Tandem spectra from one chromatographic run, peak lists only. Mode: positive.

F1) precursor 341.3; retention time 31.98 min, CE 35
over 50%: 323.4 | 4 to 15%: 247.3 | up to 4%: 109.1, 123.1, 135.2, 149.1, 245.3, 267.3, 295.2, 305.2, 340.9

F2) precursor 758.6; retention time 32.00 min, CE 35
over 50%: 281.2, 502.9, 646.4, 647.7, 659.5, 739.2, 741.5 | 15 to 50%: 298.9, 372.4, 414.9, 429.1, 430.2, 497.4, 603.3, 641.2, 645.5, 658.6, 660.4, 661.8, 674.7, 695.1, 711.3, 713.2, 721.5, 722.5, 730.4, 738.2, 740.4

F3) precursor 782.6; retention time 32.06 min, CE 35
over 50%: 724.2 | 15 to 50%: 290.2, 335.5, 352.7, 600.5, 643.8, 697.4, 698.0, 698.7, 724.8, 749.6, 765.1, 765.9 | 4 to 15%: 376.2, 485.5, 509.4, 596.2, 611.3, 612.3, 621.1, 642.3, 649.1, 671.5, 705.4, 719.7, 731.5, 736.8, 746.4

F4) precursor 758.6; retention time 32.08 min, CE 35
over 50%: 281.2, 502.8, 646.4, 647.7, 708.4, 711.8, 740.0, 741.7 | 15 to 50%: 249.2, 341.3, 367.0, 419.1, 429.0, 452.0, 460.9, 478.7, 496.5, 645.4, 658.4, 673.5, 674.2, 710.8, 721.4, 722.9, 730.5, 739.1, 741.0, 743.8

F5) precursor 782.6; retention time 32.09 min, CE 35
over 50%: 723.5 | 15 to 50%: 722.5, 764.1, 765.1 | 4 to 15%: 293.6, 301.5, 306.3, 444.2, 478.2, 484.5, 502.5, 503.3, 520.4, 599.5, 611.9, 695.4, 697.1, 698.1, 736.1, 737.1 | up to 4%: 540.2, 598.6, 622.4, 628.5, 646.2, 683.3, 708.6, 712.5

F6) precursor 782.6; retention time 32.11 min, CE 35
over 50%: 737.1, 765.0 | 15 to 50%: 323.2, 503.8, 521.2, 561.2, 591.1, 613.3, 635.6, 679.6, 685.3, 720.0, 724.6, 740.5 | 4 to 15%: 316.9, 353.2, 379.2, 415.3, 447.3, 520.3, 601.6, 640.3, 642.9, 645.7, 737.7, 747.7, 748.4, 749.7

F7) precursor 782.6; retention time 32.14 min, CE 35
over 50%: 335.2, 503.3, 520.6, 685.6, 724.4 | 15 to 50%: 365.2, 455.6, 501.6, 505.8, 507.7, 509.1, 550.5, 600.7, 608.7, 642.3, 671.5, 694.4, 698.8, 712.3, 723.5, 729.1, 765.6, 766.4 | 4 to 15%: 506.8, 513.7, 697.9, 750.3, 764.9

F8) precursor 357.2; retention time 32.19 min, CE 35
over 50%: 339.3 | 4 to 15%: 321.4 | up to 4%: 209.1, 245.2, 263.3, 289.0, 297.4, 315.7

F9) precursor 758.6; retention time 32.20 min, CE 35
over 50%: 281.1, 502.7, 738.8 | 15 to 50%: 249.1, 282.1, 341.0, 429.0, 496.6, 501.2, 503.6, 551.4, 625.3, 627.9, 645.5, 646.5, 647.7, 659.5, 671.0, 675.3, 693.8, 699.4, 712.2, 713.7, 721.5, 725.7, 739.4, 740.5, 741.6

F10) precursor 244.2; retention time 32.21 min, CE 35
over 50%: 226.2

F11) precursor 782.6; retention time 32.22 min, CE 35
over 50%: 723.5 | 15 to 50%: 577.5, 599.1, 696.3, 722.4, 747.1 | 4 to 15%: 460.2, 486.9, 488.2, 502.4, 504.3, 525.7, 529.2, 601.8, 640.4, 643.0, 682.6, 684.7, 697.9, 714.5, 736.1, 764.4 | up to 4%: 312.4, 336.4, 575.3, 628.6, 697.3, 739.8

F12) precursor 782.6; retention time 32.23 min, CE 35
over 50%: 502.3, 685.8, 724.5, 765.2 | 15 to 50%: 253.4, 319.3, 335.7, 359.2, 393.9, 424.4, 458.2, 467.1, 469.3, 471.0, 503.4, 600.6, 643.5, 680.1, 684.4, 695.4, 698.6, 723.4, 737.3, 754.8, 766.0 | 4 to 15%: 578.6, 614.2, 706.9

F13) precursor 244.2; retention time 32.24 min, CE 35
over 50%: 226.2 | 4 to 15%: 227.2

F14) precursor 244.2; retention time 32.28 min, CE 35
over 50%: 226.2 | 4 to 15%: 227.3

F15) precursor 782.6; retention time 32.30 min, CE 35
over 50%: 723.4 | 15 to 50%: 404.8, 502.5, 599.5, 722.4 | 4 to 15%: 305.9, 320.2, 425.3, 469.5, 486.5, 520.3, 522.4, 529.2, 590.3, 596.6, 609.4, 638.5, 684.3, 696.6, 697.9, 721.3, 735.5, 736.2, 740.3, 741.5, 748.5, 764.8, 765.6

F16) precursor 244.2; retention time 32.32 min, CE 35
over 50%: 226.2 | 4 to 15%: 227.2

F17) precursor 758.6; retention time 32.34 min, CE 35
over 50%: 647.6, 741.3 | 15 to 50%: 223.2, 282.0, 416.3, 434.4, 479.6, 496.3, 502.7, 503.7, 509.7, 514.6, 601.4, 646.8, 661.5, 670.2, 673.6, 713.0 | 4 to 15%: 267.0, 347.4, 484.5, 520.5, 521.5, 665.5, 705.7, 713.6, 723.2, 740.4

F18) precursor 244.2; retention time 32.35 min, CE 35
over 50%: 226.2 | 4 to 15%: 227.2

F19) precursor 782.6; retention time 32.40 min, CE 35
over 50%: 722.3, 723.4 | 15 to 50%: 520.6, 599.6, 739.5, 764.6 | 4 to 15%: 280.2, 317.4, 373.7, 455.2, 502.3, 504.5, 526.5, 576.6, 597.5, 598.4, 613.8, 646.4, 695.7, 696.9, 697.9, 716.2, 718.0, 735.1, 765.6 | up to 4%: 443.5, 586.0, 651.9

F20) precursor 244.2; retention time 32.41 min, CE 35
over 50%: 226.2 | up to 4%: 227.1

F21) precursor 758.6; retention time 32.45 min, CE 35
over 50%: 281.2, 496.5, 502.7, 647.5, 673.8, 712.9 | 15 to 50%: 282.2, 342.0, 367.3, 415.4, 430.0, 478.5, 503.9, 526.4, 553.4, 603.4, 713.5, 741.5 | 4 to 15%: 334.4, 335.1, 403.0, 408.3, 536.0, 590.0, 624.3, 659.2, 671.5, 739.0

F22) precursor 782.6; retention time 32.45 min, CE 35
over 50%: 697.9, 698.9, 719.9, 723.7, 724.7 | 15 to 50%: 239.4, 317.3, 323.6, 387.0, 451.4, 456.4, 510.0, 530.0, 551.3, 603.5, 611.6, 627.6, 641.1, 642.7, 651.9, 685.4, 695.6, 703.1, 729.8, 737.0, 739.3, 748.3 | 4 to 15%: 585.2

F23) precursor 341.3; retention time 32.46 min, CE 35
over 50%: 323.3 | 4 to 15%: 305.4 | up to 4%: 121.1, 123.0, 135.1, 247.3, 295.2, 341.4

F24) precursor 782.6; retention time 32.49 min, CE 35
over 50%: 333.1, 502.8, 724.3, 765.4 | 15 to 50%: 331.4, 363.2, 377.5, 409.4, 474.8, 481.4, 483.5, 501.0, 503.5, 504.6, 611.4, 637.4, 697.7, 699.1 | 4 to 15%: 403.4, 419.1, 455.4, 593.0, 600.4, 627.6, 634.8, 661.7, 671.4, 747.2

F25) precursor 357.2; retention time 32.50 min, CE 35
over 50%: 339.3 | 4 to 15%: 321.3 | up to 4%: 245.3, 263.2, 283.2, 311.2, 315.7, 340.2

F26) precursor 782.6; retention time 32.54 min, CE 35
over 50%: 724.5, 765.4 | 15 to 50%: 453.2, 461.5, 502.8, 503.4, 521.6, 528.1, 652.6, 667.7, 685.6, 698.1, 726.6, 737.1 | 4 to 15%: 358.1, 390.1, 426.3, 468.3, 586.7, 600.5, 654.6, 683.6, 698.9, 709.6, 720.3, 747.6, 756.6, 760.9

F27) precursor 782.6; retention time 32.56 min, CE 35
over 50%: 599.5, 723.4 | 15 to 50%: 520.6, 525.3, 722.4, 726.8, 764.3 | 4 to 15%: 425.1, 486.3, 494.2, 502.5, 504.5, 526.6, 527.2, 616.1, 623.5, 641.6, 654.6, 682.4, 736.0, 741.1, 754.5, 762.1 | up to 4%: 478.8, 590.0, 697.8, 734.4, 740.1

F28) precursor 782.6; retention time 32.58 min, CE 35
over 50%: 600.8, 724.4, 725.9, 741.5, 765.6 | 15 to 50%: 365.8, 393.7, 429.4, 433.3, 447.5, 450.3, 479.8, 486.7, 503.4, 519.6, 520.5, 521.6, 526.4, 527.3, 565.1, 595.7, 597.3, 637.3, 693.2, 704.4, 737.4, 740.3, 773.6

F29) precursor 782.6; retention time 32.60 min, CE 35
over 50%: 722.7, 723.5 | 15 to 50%: 502.7, 599.5 | 4 to 15%: 512.0, 520.4, 598.6, 670.4, 696.9, 697.7, 740.4, 743.9, 764.6 | up to 4%: 323.2, 480.5, 525.6, 526.4, 564.3, 581.6, 666.7, 719.2, 730.5, 738.4, 746.4

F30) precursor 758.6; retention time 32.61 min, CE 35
over 50%: 478.7, 502.7, 504.0, 603.5, 647.5, 661.5, 674.3, 723.4, 741.5 | 15 to 50%: 249.9, 282.2, 341.0, 353.2, 367.5, 409.9, 496.5, 575.3, 575.9, 587.5, 646.6, 700.2, 713.0 | 4 to 15%: 265.1, 281.2, 601.5, 605.5, 694.7, 729.0

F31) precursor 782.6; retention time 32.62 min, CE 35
over 50%: 671.3, 765.2 | 15 to 50%: 289.5, 348.2, 369.3, 439.5, 452.1, 485.2, 503.4, 520.8, 581.3, 679.5, 685.6, 690.5, 696.9, 698.1, 715.2, 723.3, 724.5, 725.2, 727.4, 737.0, 738.3, 741.6, 748.8, 763.4 | 4 to 15%: 350.3, 502.2

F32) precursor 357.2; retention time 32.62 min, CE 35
over 50%: 339.3 | 4 to 15%: 245.2, 321.3 | up to 4%: 209.1, 283.3, 311.3

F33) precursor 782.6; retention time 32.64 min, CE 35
over 50%: 723.4 | 15 to 50%: 502.6, 722.3 | 4 to 15%: 460.2, 466.8, 480.3, 511.9, 520.5, 598.7, 599.6, 628.6, 684.1, 695.2, 697.1, 736.7, 762.7, 763.9 | up to 4%: 365.2, 406.2, 470.3, 482.7, 484.3, 526.5, 543.4, 635.4, 689.9, 729.4

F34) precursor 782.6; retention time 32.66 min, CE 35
over 50%: 723.5, 724.5, 765.3 | 15 to 50%: 371.2, 439.6, 501.2, 503.5, 520.8, 521.4, 529.3, 530.8, 598.7, 611.2, 639.7, 641.3, 645.4, 652.2, 684.0, 685.8, 699.2, 717.3, 720.8, 738.0, 752.3, 760.5 | 4 to 15%: 354.9, 429.5, 526.9

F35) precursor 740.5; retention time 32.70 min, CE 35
over 50%: 599.5

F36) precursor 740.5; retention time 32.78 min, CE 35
over 50%: 599.5

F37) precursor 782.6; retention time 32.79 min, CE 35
over 50%: 685.8, 723.7, 724.5, 765.3 | 15 to 50%: 281.4, 405.3, 413.3, 461.2, 502.0, 503.6, 511.7, 527.3, 581.9, 582.9, 585.7, 599.1, 613.8, 624.3, 648.1, 651.6, 693.8, 697.9, 736.9, 739.5, 747.1, 774.8 | 4 to 15%: 463.1, 680.9

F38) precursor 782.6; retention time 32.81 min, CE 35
over 50%: 723.5 | 15 to 50%: 722.5 | 4 to 15%: 502.6, 520.4, 599.6, 648.6, 736.5, 740.2, 764.0 | up to 4%: 291.4, 365.6, 531.6, 582.4, 583.2, 598.9, 652.8, 682.4, 684.7, 719.7, 763.0

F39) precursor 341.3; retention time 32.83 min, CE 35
over 50%: 323.3 | up to 4%: 121.2, 135.2, 149.3, 175.3, 187.1, 231.2, 247.3, 295.4, 299.4, 305.3, 341.4

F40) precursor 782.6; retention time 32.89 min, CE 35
over 50%: 723.5 | 15 to 50%: 502.5, 722.5 | 4 to 15%: 385.1, 430.3, 469.5, 511.3, 526.6, 529.5, 540.3, 558.8, 577.1, 599.5, 621.3, 639.7, 682.6, 697.0, 705.7, 719.2, 721.8, 736.3, 739.9, 764.4, 765.2 | up to 4%: 516.2, 520.8, 650.9, 710.8

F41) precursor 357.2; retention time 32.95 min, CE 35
over 50%: 339.3 | 4 to 15%: 245.3, 321.4 | up to 4%: 149.2, 209.2, 263.3, 283.3, 311.2

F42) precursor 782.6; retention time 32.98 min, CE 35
over 50%: 722.4, 723.4 | 4 to 15%: 502.3, 520.6, 598.5, 612.4, 619.4, 697.3, 726.7, 730.1, 748.2, 751.1, 764.5 | up to 4%: 277.2, 355.4, 472.5, 525.5, 576.5, 581.4, 611.7, 638.9, 663.9, 682.6

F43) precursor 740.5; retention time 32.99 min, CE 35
over 50%: 599.4

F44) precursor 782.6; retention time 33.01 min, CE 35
over 50%: 723.4 | 15 to 50%: 502.4, 520.6, 718.9, 722.3, 772.3 | 4 to 15%: 293.4, 522.4, 525.3, 568.3, 572.2, 598.5, 599.2, 599.8, 682.2, 685.1, 697.3, 746.3, 764.5 | up to 4%: 526.8, 573.6, 576.3, 597.3, 612.4, 714.2, 736.7, 740.7, 755.4

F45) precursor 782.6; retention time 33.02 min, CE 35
over 50%: 697.7, 724.5 | 15 to 50%: 309.1, 418.4, 451.1, 502.3, 503.7, 505.3, 549.8, 600.8, 671.7, 685.7, 720.0, 723.3, 737.0, 757.3, 765.3, 766.1 | 4 to 15%: 311.4, 384.8, 439.5, 453.2, 467.7, 484.5, 497.7, 528.2, 611.9, 706.5

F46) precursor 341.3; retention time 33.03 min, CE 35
over 50%: 323.3 | 4 to 15%: 247.4, 305.3 | up to 4%: 109.2, 121.2, 135.1, 149.2, 245.3, 299.3, 341.3

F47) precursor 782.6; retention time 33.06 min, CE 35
over 50%: 724.5 | 15 to 50%: 503.4, 504.4, 520.4, 521.4, 600.4, 634.8, 640.2, 671.4, 698.1, 715.5, 765.1 | 4 to 15%: 262.2, 265.0, 373.2, 502.4, 527.0, 570.3, 599.1, 601.0, 614.2, 665.3, 719.3, 723.5, 736.7, 739.1, 748.8 | up to 4%: 685.3

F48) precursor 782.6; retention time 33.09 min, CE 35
over 50%: 723.5 | 15 to 50%: 599.5, 722.6 | 4 to 15%: 479.7, 487.1, 502.5, 505.5, 520.4, 525.2, 598.6, 675.6, 679.7, 694.5, 736.3, 748.4, 756.1, 765.1 | up to 4%: 245.2, 299.0, 340.5, 524.0, 526.5, 577.6, 596.3, 684.7, 696.4, 697.2, 745.3

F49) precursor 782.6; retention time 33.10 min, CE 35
over 50%: 453.6, 502.8, 702.4, 765.4 | 15 to 50%: 373.6, 405.4, 487.6, 503.5, 571.6, 587.0, 599.6, 600.8, 640.0, 642.8, 720.0, 721.0, 723.2, 724.5, 737.8 | 4 to 15%: 383.5, 389.1, 423.2, 521.5, 527.5, 582.9, 637.1, 653.6, 731.3

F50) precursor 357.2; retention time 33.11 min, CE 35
over 50%: 339.3 | 4 to 15%: 321.4 | up to 4%: 209.1, 245.4, 263.4, 269.2, 311.3, 312.2

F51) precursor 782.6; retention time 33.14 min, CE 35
over 50%: 723.6 | 15 to 50%: 502.5, 520.3, 598.7, 599.6, 722.7, 764.4 | 4 to 15%: 321.5, 374.1, 376.3, 407.1, 459.5, 488.4, 499.8, 504.6, 525.4, 526.6, 577.5, 652.9, 683.9, 696.5, 698.1, 720.3, 734.4, 735.9, 737.5, 754.1, 765.3

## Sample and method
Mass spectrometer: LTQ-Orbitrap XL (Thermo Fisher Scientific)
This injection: blank or medium control
Title: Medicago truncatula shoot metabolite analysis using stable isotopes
